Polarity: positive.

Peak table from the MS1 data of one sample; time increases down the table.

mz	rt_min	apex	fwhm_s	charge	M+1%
115.966	6.26	1.3e1	5	-	-
111.985	6.27	1.4e1	3	-	-
331.090	6.27	8.1e0	3	-	-
100.015	6.27	5.1e0	3	-	-
689.217	6.27	2.5e1	4	-	-
117.955	6.27	1.0e1	5	-	-
527.159	6.27	5.1e0	4	-	-
131.974	6.28	7.1e0	5	-	-
182.985	6.29	1.5e1	7	-	-
112.019	6.30	3.0e1	31	-	-
100.510	6.30	1.3e1	7	-	-
241.890	6.30	1.1e1	5	-	-
179.140	6.31	9.1e0	3	-	-
143.964	6.33	1.1e1	5	-	-
895.230	6.33	4.1e0	4	-	-
391.278	6.33	5.1e0	2	-	-
102.032	6.35	7.1e0	4	-	-
114.976	6.36	1.2e1	4	-	-
159.966	6.36	1.1e1	3	-	-
129.959	6.36	5.1e0	5	-	-
171.998	6.37	1.2e1	5	-	-
873.174	6.38	3.7e1	4	-	-
169.982	6.38	1.4e1	5	-	-
832.146	6.38	1.3e1	3	-	-
873.191	6.39	2.9e1	5	-	-
824.292	6.39	1.1e1	4	-	-
236.942	6.39	7.1e0	5	-	-
177.057	6.40	1.9e1	5	-	-
112.960	6.40	1.7e1	7	-	-
113.016	6.40	4.1e0	4	-	-
979.311	6.40	3.0e0	5	-	-
802.204	6.41	1.5e1	4	-	-
171.991	6.44	1.1e1	5	-	-
140.990	6.44	6.1e0	4	-	-
102.087	6.44	5.1e0	8	-	-
140.996	6.45	5.0e0	4	-	-
729.202	6.46	1.8e1	4	1	44
111.983	6.47	2.2e1	9	-	-
126.954	6.48	5.1e0	5	-	-
169.980	6.50	1.8e1	2	-	-
112.522	6.54	6.1e0	5	-	-
117.934	6.54	6.1e0	7	-	-
869.327	6.54	2.0e0	4	-	-
155.000	6.55	1.2e1	4	-	-
127.959	6.55	3.0e0	4	-	-
492.774	6.55	2.0e0	5	-	-
112.018	6.55	3.1e1	8	-	-
169.983	6.55	1.4e1	7	-	-
139.030	6.55	5.1e0	4	-	-
179.071	6.55	3.0e0	7	-	-
115.967	6.57	1.9e1	10	-	-
142.963	6.57	5.1e0	4	-	-
171.994	6.58	1.3e1	7	-	-
954.412	6.59	3.0e0	4	-	-
315.235	6.60	1.3e1	3	-	-
389.255	6.60	5.1e0	5	-	-
303.891	6.61	8.1e0	5	-	-
103.956	6.61	3.0e0	5	-	-
139.025	6.62	7.1e0	4	-	-
117.939	6.62	6.9e0	7	-	-
111.517	6.62	6.1e0	6	-	-
144.980	6.62	6.1e0	4	-	-
102.095	6.62	4.1e0	5	-	-
137.994	6.63	6.1e0	4	-	-
137.960	6.63	3.0e0	4	-	-
567.325	6.64	8.1e0	4	-	-
110.020	6.65	1.7e1	4	-	-
769.370	6.65	4.1e0	6	-	-
158.003	6.66	1.9e1	7	-	-
111.982	6.67	2.1e1	8	-	-
159.975	6.67	1.3e1	4	-	-
139.988	6.67	1.2e1	4	-	-
241.889	6.68	1.2e1	5	-	-
140.966	6.68	7.2e0	5	-	-
142.971	6.68	5.1e0	4	-	-
129.050	6.68	3.0e0	4	-	-
100.509	6.69	1.4e1	18	-	-
102.023	6.69	7.1e0	5	-	-
737.394	6.69	2.0e0	5	-	-
154.999	6.70	1.4e1	4	-	-
149.955	6.71	6.8e0	4	-	-
113.019	6.71	6.1e0	6	-	-
112.016	6.71	3.3e1	14	-	-
114.972	6.72	1.2e1	8	-	-
117.932	6.74	1.1e1	4	-	-
138.986	6.74	3.0e0	3	-	-
110.525	6.75	5.1e0	4	-	-
815.387	6.76	2.0e0	4	-	-
102.097	6.77	5.1e0	6	-	-
145.931	6.79	1.3e1	4	-	-
143.960	6.79	7.1e0	4	-	-
171.998	6.81	1.2e1	3	-	-
159.973	6.82	1.2e1	5	-	-
615.173	6.82	5.1e0	2	-	-
100.008	6.82	5.1e0	4	-	-
158.007	6.82	1.8e1	9	-	-
102.013	6.82	9.1e0	8	-	-
186.958	6.84	3.8e1	8	-	-
114.974	6.85	1.1e1	3	-	-
143.954	6.87	1.1e1	4	-	-
195.911	6.87	4.1e0	5	-	-
186.963	6.89	3.6e1	4	-	-
169.981	6.89	1.6e1	10	-	-
165.990	6.90	4.7e0	3	-	-
111.989	6.91	1.5e1	4	-	-
143.960	6.91	1.1e1	4	-	-
140.999	6.91	5.7e0	3	-	-
116.981	6.92	3.0e0	4	-	-
112.019	6.93	3.2e1	6	-	-
158.005	6.93	1.9e1	23	-	-
111.524	6.93	8.1e0	3	-	-
100.011	6.93	5.1e0	3	-	-
149.953	6.93	5.1e0	3	-	-
110.023	6.93	1.8e1	6	-	-
241.890	6.94	1.2e1	3	-	-
143.954	6.95	9.1e0	6	-	-
147.972	6.95	5.1e0	5	-	-
102.513	6.96	3.0e0	4	-	-
315.230	6.97	4.1e0	5	-	-
173.001	6.97	3.0e0	4	-	-
182.984	6.98	1.2e1	4	-	-
877.223	6.98	3.0e0	3	-	-
102.096	6.99	6.1e0	8	-	-
124.966	6.99	5.1e0	4	-	-
149.954	7.00	7.1e0	3	-	-
171.999	7.01	1.4e1	4	-	-
126.959	7.01	6.2e0	4	-	-
165.986	7.01	3.0e0	4	-	-
111.986	7.02	1.6e1	4	-	-
137.061	7.04	2.0e0	4	-	-
169.981	7.04	1.5e1	4	-	-
110.521	7.04	3.0e0	4	-	-
154.995	7.05	1.5e1	3	-	-
139.987	7.06	1.3e1	4	-	-
141.000	7.07	6.1e0	8	-	-
115.968	7.08	1.9e1	20	-	-
242.888	7.08	5.1e0	5	-	-
143.037	7.08	4.1e0	3	-	-
111.979	7.09	1.9e1	5	-	-
112.962	7.09	1.5e1	7	-	-
156.974	7.09	1.2e1	5	-	-
114.967	7.09	8.0e0	5	-	-
137.993	7.09	5.1e0	3	-	-
111.521	7.09	1.6e1	8	-	-
159.964	7.09	1.5e1	6	-	-
497.145	7.10	4.1e0	3	-	-
141.960	7.11	3.4e1	5	-	-
145.936	7.11	1.0e1	5	-	-
117.961	7.12	6.1e0	3	-	-
107.088	7.12	6.1e0	6	-	-
159.121	7.13	2.5e1	6	-	-
257.185	7.13	1.9e1	4	-	-
717.371	7.13	8.1e0	3	-	-
149.136	7.14	3.7e1	2	-	-
139.981	7.14	9.1e0	4	-	-
153.985	7.14	3.0e0	4	-	-
307.092	7.15	3.2e1	6	-	-
133.105	7.15	1.6e1	6	-	-
360.280	7.15	3.2e1	3	-	-
177.128	7.15	1.7e1	5	-	-
163.039	7.15	1.2e1	4	-	-
130.013	7.16	7.1e0	6	-	-
384.160	7.17	1.0e1	4	-	-
149.957	7.17	5.3e0	6	-	-
114.973	7.18	1.1e1	10	-	-
160.123	7.18	4.1e0	4	-	-
171.999	7.20	1.3e1	5	-	-
385.157	7.21	1.7e1	2	-	-
258.888	7.21	7.1e0	4	-	-
213.152	7.21	7.1e0	4	-	-
102.092	7.23	5.1e0	3	-	-
126.954	7.24	5.1e0	3	-	-
100.510	7.25	1.8e1	5	-	-
143.044	7.25	6.1e0	6	-	-
117.970	7.25	5.1e0	3	-	-
144.989	7.25	5.1e0	5	-	-
101.012	7.25	2.0e0	6	-	-
149.959	7.27	8.3e0	4	-	-
140.998	7.27	6.1e0	2	-	-
187.964	7.27	4.1e0	5	-	-
241.890	7.28	1.3e1	3	-	-
165.993	7.28	9.1e0	3	-	-
130.009	7.28	6.1e0	5	-	-
124.966	7.28	3.0e0	6	-	-
304.911	7.29	4.1e0	5	-	-
156.972	7.30	1.4e1	3	-	-
115.968	7.31	1.8e1	5	-	-
102.507	7.31	4.1e0	4	-	-
543.271	7.31	3.0e0	5	-	-
111.987	7.31	2.3e1	10	-	-
112.961	7.31	1.6e1	3	-	-
303.891	7.32	7.1e0	4	-	-
131.976	7.32	5.1e0	4	-	-
155.981	7.32	4.1e0	5	-	-
110.020	7.33	2.6e1	10	-	-
169.981	7.33	1.8e1	4	-	-
114.970	7.33	1.3e1	6	-	-
102.088	7.34	4.1e0	4	-	-
100.511	7.35	1.8e1	11	-	-
145.939	7.35	1.4e1	4	-	-
149.952	7.35	7.1e0	4	-	-
473.132	7.37	1.4e1	4	-	-
127.041	7.37	6.1e0	5	-	-
139.022	7.39	4.1e0	6	-	-
143.960	7.40	9.2e0	8	-	-
117.965	7.40	7.2e0	5	-	-
160.968	7.41	2.2e0	5	-	-
102.513	7.41	2.0e0	3	-	-
111.982	7.42	2.1e1	4	-	-
158.002	7.42	1.6e1	3	-	-
171.990	7.42	1.5e1	4	-	-
114.973	7.43	8.9e0	8	-	-
187.958	7.45	5.8e0	3	-	-
115.967	7.46	1.9e1	25	-	-
171.154	7.47	4.1e0	4	-	-
171.995	7.48	1.1e1	3	-	-
303.890	7.48	1.1e1	5	-	-
156.972	7.48	1.6e1	5	-	-
285.069	7.48	8.1e0	5	-	-
145.933	7.49	1.3e1	10	-	-
176.966	7.49	5.1e0	5	-	-
165.129	7.50	2.4e1	9	-	-
283.064	7.50	1.1e1	5	-	-
113.017	7.50	7.1e0	10	-	-
166.127	7.50	6.1e0	5	-	-
102.126	7.50	5.1e0	3	-	-
236.942	7.51	5.1e0	3	-	-
111.986	7.52	2.3e1	4	-	-
100.013	7.53	3.0e0	3	-	-
100.506	7.54	1.0e1	5	-	-
213.153	7.55	2.4e1	4	-	-
123.116	7.55	5.1e0	8	-	-
127.970	7.55	4.1e0	4	-	-
160.131	7.55	4.1e0	5	-	-
376.314	7.56	3.3e1	5	-	-
167.145	7.56	1.6e1	4	-	-
481.303	7.56	1.0e1	4	-	-
253.078	7.57	1.3e1	4	-	-
165.133	7.58	1.9e1	5	-	-
133.098	7.58	1.0e1	4	-	-
267.067	7.59	1.8e1	4	-	-
386.182	7.59	1.2e1	5	-	-
130.012	7.61	7.2e0	4	-	-
383.168	7.61	6.1e0	3	-	-
100.009	7.61	6.1e0	4	-	-
241.890	7.63	1.1e1	3	-	-
111.986	7.64	1.6e1	4	-	-
171.994	7.64	1.0e1	3	-	-
121.104	7.64	9.9e0	5	-	-
600.328	7.64	1.6e1	3	-	-
105.070	7.64	7.1e0	3	-	-
155.110	7.64	4.1e0	5	-	-
116.972	7.64	3.0e0	5	-	-
273.088	7.65	2.1e1	4	-	-
119.090	7.65	1.5e1	5	-	-
483.244	7.66	2.6e1	4	-	-
480.230	7.66	1.0e1	3	-	-
272.092	7.67	4.1e0	5	-	-
113.022	7.67	3.5e0	4	-	-
162.140	7.68	1.7e1	8	-	-
137.131	7.68	1.2e1	4	-	-
149.956	7.68	1.1e1	3	-	-
140.967	7.68	5.1e0	8	-	-
135.115	7.69	1.0e1	3	-	-
158.010	7.70	1.1e1	7	-	-
182.985	7.70	1.6e1	4	-	-
156.969	7.70	1.5e1	3	-	-
142.964	7.70	6.1e0	3	-	-
440.189	7.70	3.0e0	3	-	-
154.999	7.71	1.3e1	6	-	-
130.011	7.71	6.1e0	5	-	-
117.934	7.71	6.0e0	3	-	-
112.964	7.72	1.4e1	4	-	-
536.145	7.72	3.0e0	5	-	-
169.986	7.73	1.1e1	5	-	-
273.101	7.74	1.0e1	3	-	-
100.509	7.75	2.0e1	19	-	-
114.967	7.77	1.4e1	3	-	-
145.930	7.77	1.2e1	3	-	-
102.130	7.78	7.1e0	6	-	-
140.998	7.80	8.1e0	9	-	-
259.890	7.80	3.0e0	4	-	-
112.951	7.81	6.3e0	3	-	-
102.039	7.81	5.1e0	4	-	-
147.963	7.82	7.1e0	8	-	-
111.983	7.84	2.1e1	10	-	-
101.966	7.85	3.0e0	4	-	-
679.252	7.86	7.1e0	4	-	-
126.964	7.86	5.2e0	4	-	-
101.016	7.86	4.1e0	7	-	-
114.014	7.86	3.0e0	4	-	-
159.973	7.86	1.3e1	4	-	-
149.954	7.86	7.1e0	10	-	-
113.016	7.87	1.0e1	3	-	-
182.199	7.87	2.0e0	5	-	-
171.999	7.88	2.0e1	5	-	-
551.310	7.88	1.8e1	4	-	-
111.523	7.88	1.2e1	4	-	-
680.262	7.88	1.1e1	4	-	-
283.248	7.89	1.7e1	6	-	-
531.296	7.90	3.2e1	3	-	-
112.960	7.90	1.9e1	5	-	-
110.524	7.90	3.0e0	3	-	-
639.249	7.91	3.5e1	7	-	-
565.321	7.91	5.5e0	4	-	-
145.928	7.91	6.1e0	4	-	-
683.283	7.93	3.0e0	4	-	-
258.895	7.94	1.4e1	6	-	-
112.520	7.94	9.1e0	4	-	-
147.935	7.94	2.0e0	4	-	-
159.967	7.95	1.7e1	8	-	-
169.972	7.95	9.5e0	4	-	-
683.283	7.95	3.0e0	4	-	-
276.903	7.95	2.0e0	4	-	-
153.006	7.95	2.0e0	5	-	-
158.006	7.96	1.9e1	3	-	-
151.950	7.96	2.0e0	4	-	-
303.890	7.97	1.1e1	3	-	-
131.976	7.97	1.0e1	3	-	-
102.125	7.97	3.0e0	4	-	-
112.956	7.97	1.4e1	13	-	-
532.333	7.97	6.1e0	2	-	-
259.887	7.97	2.0e0	6	-	-
182.985	7.98	1.6e1	4	-	-
130.004	7.98	8.0e0	3	-	-
609.262	7.98	2.0e0	5	-	-
299.243	7.99	1.2e1	5	-	-
618.233	7.99	3.0e0	3	-	-
139.994	8.00	1.5e1	9	-	-
183.984	8.00	4.1e0	3	-	-
284.241	8.00	4.1e0	4	-	-
567.317	8.02	2.9e1	5	-	-
156.973	8.02	1.2e1	2	-	-
639.241	8.02	1.1e1	4	-	-
171.990	8.02	1.1e1	4	-	-
217.867	8.03	2.0e0	4	-	-
126.964	8.05	6.1e0	4	-	-
187.980	8.06	4.6e0	3	-	-
139.021	8.07	5.1e0	6	-	-
129.956	8.08	5.1e0	5	-	-
110.020	8.08	3.1e1	25	-	-
282.237	8.10	3.0e0	4	-	-
550.298	8.12	3.0e0	4	-	-
112.956	8.13	1.6e1	4	-	-
131.975	8.13	4.1e0	4	-	-
321.897	8.13	3.0e0	3	-	-
145.976	8.14	8.9e0	2	-	-
115.971	8.15	1.6e1	9	-	-
245.878	8.16	3.0e0	5	-	-
140.961	8.17	5.3e0	4	-	-
102.131	8.17	4.1e0	3	-	-
140.999	8.19	1.1e1	10	-	-
117.966	8.19	1.1e1	5	-	-
112.517	8.19	9.1e0	7	-	-
143.966	8.19	9.1e0	3	-	-
144.995	8.19	5.1e0	4	-	-
179.001	8.19	3.0e0	5	-	-
201.010	8.20	5.1e0	5	-	-
100.014	8.21	7.1e0	4	-	-
140.956	8.21	4.1e0	5	-	-
101.508	8.21	4.1e0	7	-	-
160.972	8.21	3.0e0	5	-	-
243.887	8.22	4.1e0	3	-	-
154.992	8.24	1.9e1	8	-	-
110.524	8.24	4.1e0	5	-	-
169.984	8.24	1.8e1	6	-	-
258.894	8.24	1.3e1	6	-	-
114.966	8.25	1.1e1	4	-	-
126.962	8.25	7.2e0	6	-	-
110.520	8.25	5.9e0	9	-	-
143.063	8.26	3.0e0	5	-	-
228.201	8.27	3.1e1	8	-	-
184.989	8.27	1.3e1	3	-	-
115.971	8.28	2.0e1	10	-	-
111.520	8.29	1.4e1	4	-	-
143.965	8.29	1.2e1	3	-	-
199.992	8.29	7.1e0	4	-	-
149.020	8.29	3.0e0	6	-	-
112.956	8.31	1.0e1	3	-	-
158.156	8.33	4.1e0	3	-	-
101.078	8.34	6.1e0	4	-	-
101.011	8.34	5.1e0	5	-	-
109.100	8.34	3.0e0	5	-	-
144.988	8.35	6.1e0	6	-	-
145.943	8.36	1.5e1	5	-	-
184.994	8.36	1.1e1	6	-	-
108.022	8.36	2.0e0	4	-	-
111.983	8.38	1.9e1	6	-	-
547.320	8.40	3.0e0	4	-	-
153.012	8.41	3.0e0	8	-	-
114.016	8.42	3.0e0	6	-	-
178.998	8.42	2.0e0	4	-	-
102.099	8.43	3.0e0	3	-	-
113.017	8.44	8.1e0	9	-	-
117.936	8.44	7.1e0	5	-	-
111.986	8.45	2.5e1	8	-	-
112.520	8.45	1.0e1	12	-	-
158.004	8.46	1.8e1	13	-	-
100.012	8.46	7.1e0	7	-	-
102.510	8.46	3.0e0	6	-	-
